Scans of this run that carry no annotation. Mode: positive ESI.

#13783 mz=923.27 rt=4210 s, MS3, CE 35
#m/z (Th)	Int.
887.84	536
551.50	931
384.10	999

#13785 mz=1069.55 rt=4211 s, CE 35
#m/z (Th)	Int.
974.34	885
972.83	999
498.82	977

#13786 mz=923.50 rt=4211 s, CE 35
#m/z (Th)	Int.
903.37	119
864.12	163
808.33	124
744.11	933
618.25	999
582.05	320
423.51	245
405.49	119

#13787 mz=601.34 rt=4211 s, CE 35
#m/z (Th)	Int.
583.48	487
582.42	999
572.47	105
570.64	106
568.12	191
557.28	147
502.35	37
486.59	89
458.29	37
454.34	57
443.40	232
442.25	171
424.53	499
423.50	84
422.83	137
419.46	159
407.54	38
406.45	132
405.58	97
404.22	44
380.64	94
373.52	64
367.59	78
352.70	185
347.80	41
336.56	79
324.94	59
301.05	70
300.16	286
297.37	38
288.50	71
282.40	470
234.82	96
232.42	40
226.03	57
183.15	46

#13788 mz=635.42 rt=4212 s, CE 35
#m/z (Th)	Int.
617.39	535
599.47	999
591.16	111
575.16	296
562.19	161
554.88	307
522.48	226
515.67	155
480.32	111
475.05	81
470.80	218
461.43	252
300.34	213
283.05	60

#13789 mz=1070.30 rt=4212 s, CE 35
#m/z (Th)	Int.
923.19	999
907.23	90
889.15	38
853.30	22
846.96	86
835.36	26
746.65	59
743.46	110
742.74	214
731.29	76
725.08	585
599.39	59
584.94	77
581.94	36
581.32	679
567.16	500
549.36	33
548.48	22
533.65	26
508.77	84
441.26	122
423.48	404
405.14	22
365.31	22

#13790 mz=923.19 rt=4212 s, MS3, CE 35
#m/z (Th)	Int.
858.08	120
798.11	232
788.58	999
446.05	438
282.41	483

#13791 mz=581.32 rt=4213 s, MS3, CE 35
#m/z (Th)	Int.
553.53	443
522.25	310
511.44	451
405.65	999
365.25	322
323.41	125
309.59	553
265.83	517

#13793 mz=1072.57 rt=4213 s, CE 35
#m/z (Th)	Int.
1064.03	999
991.35	719
454.95	609

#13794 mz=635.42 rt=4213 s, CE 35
#m/z (Th)	Int.
617.74	999
541.20	277
467.79	599
377.46	263
358.72	312

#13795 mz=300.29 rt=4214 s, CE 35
#m/z (Th)	Int.
283.31	999

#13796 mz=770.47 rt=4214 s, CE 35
#m/z (Th)	Int.
751.43	416
727.41	888
724.56	137
486.54	606
430.17	459
412.55	444
275.40	999

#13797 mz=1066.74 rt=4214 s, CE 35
#m/z (Th)	Int.
900.84	638
665.32	320
655.03	448
385.83	999

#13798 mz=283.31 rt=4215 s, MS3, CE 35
#m/z (Th)	Int.
266.31	183
265.31	999
253.43	520
252.77	59
248.34	73
212.25	150
211.09	57
149.99	23
134.96	65
121.98	27
110.21	25
96.12	33
94.95	26

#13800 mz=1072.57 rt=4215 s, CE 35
#m/z (Th)	Int.
904.30	999
407.63	159

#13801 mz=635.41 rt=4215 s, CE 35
#m/z (Th)	Int.
620.41	307
617.55	244
605.49	145
599.31	999
575.55	105
574.51	176
572.78	160
554.49	258
547.27	256
534.52	182
453.09	214
389.16	454
281.08	47

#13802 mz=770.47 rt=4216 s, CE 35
#m/z (Th)	Int.
743.35	999
657.50	812
529.76	751
511.04	205
378.97	346
282.47	674

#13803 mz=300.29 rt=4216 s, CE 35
#m/z (Th)	Int.
283.27	999

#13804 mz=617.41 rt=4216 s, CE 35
#m/z (Th)	Int.
599.45	999
543.23	231
534.98	22
524.30	22
517.04	82
480.49	87
441.69	71
430.38	73
423.19	113
405.47	25
393.30	132
363.08	91
323.09	27
300.32	55
270.94	62
255.02	121
191.40	96

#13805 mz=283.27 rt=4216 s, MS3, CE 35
#m/z (Th)	Int.
266.12	271
265.19	999
263.29	24
253.28	752
248.30	38
237.29	22
212.03	192
211.29	68
192.09	46
150.30	32
136.10	39
135.09	36
120.87	28
95.45	26

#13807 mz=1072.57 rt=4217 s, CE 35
#m/z (Th)	Int.
886.50	999
386.37	764

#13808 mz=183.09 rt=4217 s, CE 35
#m/z (Th)	Int.
164.93	999
146.91	507
128.94	88

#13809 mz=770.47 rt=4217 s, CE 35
#m/z (Th)	Int.
752.79	999
424.25	653
390.25	508

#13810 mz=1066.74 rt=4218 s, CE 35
#m/z (Th)	Int.
1022.56	235
898.68	999
283.72	627

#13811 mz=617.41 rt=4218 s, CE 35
#m/z (Th)	Int.
600.55	48
599.44	999
598.50	54
581.51	40
580.24	21
573.70	45
569.38	46
537.18	22
486.15	45
441.51	96
433.58	41
423.90	30
423.20	27
407.45	47
405.68	122
325.24	24
302.22	39
301.17	89
300.36	171
281.94	95
269.18	42
264.54	113
240.75	87
227.26	64
217.15	32
192.09	43
190.67	58

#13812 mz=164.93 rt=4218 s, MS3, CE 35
#m/z (Th)	Int.
146.92	999
129.00	207
90.81	23

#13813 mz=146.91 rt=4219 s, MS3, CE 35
#m/z (Th)	Int.
128.89	319
111.07	75
102.96	62
68.98	999
51.57	50

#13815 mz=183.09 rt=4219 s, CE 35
#m/z (Th)	Int.
164.95	999
146.88	512
128.85	96

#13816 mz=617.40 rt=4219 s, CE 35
#m/z (Th)	Int.
599.27	999
585.35	153
581.25	355
572.94	89
571.17	113
477.68	71
402.81	57
300.12	255

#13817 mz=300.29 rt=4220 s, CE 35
#m/z (Th)	Int.
283.26	999

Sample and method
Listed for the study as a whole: food metagenome, blank sample
Mass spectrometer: LTQ-FT (Thermo Fisher Scientific)
Sample: organism: food metagenome; food: Pork hum
Project: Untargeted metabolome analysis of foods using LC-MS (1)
